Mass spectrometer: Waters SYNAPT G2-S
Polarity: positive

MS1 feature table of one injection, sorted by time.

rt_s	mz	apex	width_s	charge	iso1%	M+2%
965	388.129	3.8e2	18	-	-	-
966	364.272	3.9e2	4	2	50	-
966	239.552	3.8e2	5	-	-	-
967	339.075	4.8e2	2	-	-	-
967	136.011	4.7e2	4	-	-	-
967	393.070	4.2e2	6	-	-	-
967	334.166	5.0e2	11	-	-	-
967	427.289	4.7e2	4	-	-	-
967	338.576	4.2e2	11	-	-	-
968	340.176	6.6e2	14	-	-	-
968	441.073	4.7e2	16	-	-	-
968	209.148	4.5e2	4	-	-	-
968	263.049	4.4e2	1	-	-	-
968	377.205	4.3e2	7	-	-	-
968	238.017	4.2e2	12	-	-	-
968	223.540	7.8e2	9	-	-	-
968	551.607	5.4e2	2	-	-	-
968	227.156	4.8e2	6	-	-	-
968	431.169	3.9e2	11	-	-	-
968	230.047	8.0e2	13	-	-	-
968	233.043	6.5e2	7	-	-	-
968	313.027	5.7e2	15	-	-	-
968	410.262	4.4e2	13	-	-	-
968	255.026	3.9e2	2	-	-	-
969	177.069	5.5e2	2	-	-	-
969	342.753	5.9e2	2	-	-	-
969	279.208	4.1e2	3	-	-	-
970	325.186	4.8e2	2	-	-	-
970	271.031	3.9e2	9	-	-	-
970	320.065	4.0e2	8	-	-	-
970	299.169	4.0e2	5	-	-	-
971	237.058	5.6e2	11	-	-	-
971	423.062	4.9e2	6	-	-	-
971	299.714	4.0e2	10	-	-	-
971	279.212	6.9e2	1	-	-	-
971	338.160	6.3e2	4	-	-	-
971	214.536	5.4e2	19	-	-	-
971	239.552	4.4e2	4	-	-	-
971	214.998	5.3e2	7	-	-	-
971	178.055	3.8e2	6	-	-	-
